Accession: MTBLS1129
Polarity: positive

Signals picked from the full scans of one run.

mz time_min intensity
215.092 3.42 5.2e3
888.007 3.42 4.0e3
670.615 3.42 2.8e3
511.325 3.42 2.6e3
991.435 3.43 2.9e3
203.063 3.43 1.3e4
595.613 3.44 8.9e3
447.214 3.44 5.0e3
582.965 3.44 4.4e3
557.955 3.44 3.4e3
892.911 3.44 3.4e3
590.291 3.44 3.0e3
446.961 3.45 5.0e3
707.953 3.45 3.8e3
608.598 3.45 2.9e3
533.339 3.45 3.0e3
940.296 3.45 2.6e3
218.974 3.46 3.2e3
413.693 3.46 4.0e3
788.432 3.46 2.8e3
245.917 3.47 2.9e3
156.041 3.47 5.6e3
240.965 3.47 2.5e3
282.903 3.48 4.6e3
274.968 3.48 3.6e3
203.033 3.48 3.0e3
219.896 3.48 3.3e3
240.968 3.48 2.5e3
555.352 3.48 2.5e3
304.248 3.49 1.3e4
257.975 3.49 8.7e3
748.735 3.49 5.7e3
229.139 3.49 4.7e3
578.540 3.49 3.9e3
578.291 3.49 3.0e3
789.420 3.49 4.0e3
763.386 3.49 3.9e3
272.933 3.50 1.1e4
414.187 3.50 4.3e3
577.368 3.50 3.1e3
331.209 3.50 1.1e4
183.078 3.51 3.7e3
205.059 3.51 2.8e3
316.054 3.52 1.5e4
318.879 3.52 1.1e4
101.951 3.52 7.7e3
280.094 3.52 6.0e3
100.112 3.52 5.9e3
185.022 3.52 9.5e3
98.984 3.52 5.6e3
274.965 3.52 3.8e3
168.023 3.52 3.6e3
126.102 3.52 3.2e3
760.581 3.52 2.6e3
692.736 3.53 2.8e3
599.381 3.53 3.5e3
692.536 3.53 2.7e3
282.907 3.54 4.8e3
241.995 3.54 3.0e3
271.913 3.54 2.9e3
218.977 3.54 2.9e3
145.002 3.54 2.7e3
171.149 3.54 9.9e3
147.035 3.54 3.0e3
219.899 3.54 2.8e3
245.914 3.55 3.0e3
621.392 3.55 3.1e3
712.048 3.56 2.6e3
257.975 3.56 8.5e3
843.014 3.56 3.9e3
758.571 3.56 3.1e3
843.216 3.56 3.1e3
842.818 3.56 3.1e3
929.642 3.56 2.8e3
879.126 3.57 5.2e3
920.155 3.57 4.8e3
648.767 3.57 4.6e3
919.902 3.57 4.6e3
920.991 3.57 4.5e3
613.994 3.57 2.8e3
614.002 3.57 3.2e3
626.643 3.57 2.9e3
643.405 3.58 3.0e3
272.936 3.58 1.1e4
257.979 3.58 8.1e3
209.202 3.58 2.9e3
241.999 3.58 2.7e3
56.966 3.60 3.1e3
665.420 3.60 3.1e3
758.718 3.60 2.6e3
61.008 3.61 4.9e3
695.881 3.61 4.4e3
919.273 3.61 3.4e3
919.081 3.61 3.3e3
918.874 3.61 2.6e3
885.163 3.61 8.9e3
890.905 3.61 7.0e3
903.882 3.61 6.8e3
758.558 3.61 3.9e3
890.405 3.61 3.5e3
866.654 3.61 3.4e3
866.405 3.61 3.3e3
619.344 3.61 3.2e3
913.875 3.61 3.0e3
245.917 3.61 2.9e3
720.511 3.61 2.6e3
894.399 3.62 1.4e4
904.140 3.62 1.0e4
885.414 3.62 8.2e3
900.391 3.62 7.8e3
900.146 3.62 6.7e3
890.657 3.62 6.6e3
236.168 3.62 6.5e3
723.710 3.62 6.5e3
723.512 3.62 6.4e3
900.636 3.62 5.4e3
723.912 3.62 4.6e3
884.913 3.62 4.2e3
900.897 3.62 4.1e3
723.312 3.62 3.5e3
899.893 3.62 3.3e3
724.114 3.62 3.1e3
795.722 3.62 3.0e3
472.277 3.62 2.8e3
909.880 3.62 2.7e3
149.059 3.62 1.7e4
118.064 3.62 9.1e3
808.375 3.62 3.5e3
606.783 3.62 3.4e3
913.623 3.62 3.4e3
687.428 3.62 3.1e3
909.631 3.62 2.8e3
606.535 3.62 2.5e3
217.104 3.63 8.4e3
199.129 3.63 5.6e3
295.049 3.63 5.0e3
646.575 3.64 7.7e3
646.324 3.64 5.3e3
312.152 3.64 4.1e3
861.426 3.64 2.8e3
282.903 3.64 4.7e3
709.447 3.64 3.7e3
234.203 3.65 3.7e3
56.966 3.65 2.7e3
331.203 3.66 9.7e3
218.974 3.66 3.7e3
731.457 3.66 2.8e3
493.651 3.66 2.6e3
169.046 3.67 7.2e3
279.092 3.67 8.3e3
249.918 3.67 2.7e3
753.469 3.68 3.3e3
272.933 3.68 1.2e4
257.975 3.68 8.2e3
704.029 3.68 5.2e3
532.269 3.68 5.0e3
508.328 3.68 2.9e3
696.702 3.69 1.4e4
709.348 3.69 9.4e3
532.515 3.69 6.1e3
704.358 3.69 5.6e3
718.680 3.69 4.0e3
245.914 3.69 3.0e3
171.992 3.69 4.4e3
718.688 3.69 3.7e3
523.002 3.70 4.0e3
775.482 3.70 3.2e3
199.188 3.71 4.5e3
249.915 3.71 2.6e3
240.965 3.71 2.5e3
282.907 3.72 4.5e3
537.678 3.72 3.4e3
236.999 3.73 3.6e3
552.352 3.74 3.5e3
819.511 3.74 2.5e3
256.954 3.75 4.2e3
567.027 3.75 4.0e3
264.121 3.76 7.2e3
145.000 3.76 2.6e3
581.704 3.77 3.7e3
260.925 3.78 3.2e3
218.151 3.78 5.8e3
596.381 3.78 3.7e3
144.982 3.78 2.6e3
385.146 3.79 6.5e3
239.966 3.80 1.3e4
611.055 3.80 3.7e3
301.075 3.80 3.3e3
118.122 3.82 8.6e3
625.728 3.82 3.2e3
759.571 3.82 2.8e3
282.903 3.83 4.9e3
204.174 3.83 4.1e3
732.553 3.83 3.7e3
640.404 3.83 3.0e3
144.982 3.83 2.7e3
126.989 3.84 5.1e3
315.177 3.84 4.5e3
129.979 3.84 4.1e3
219.896 3.84 3.9e3
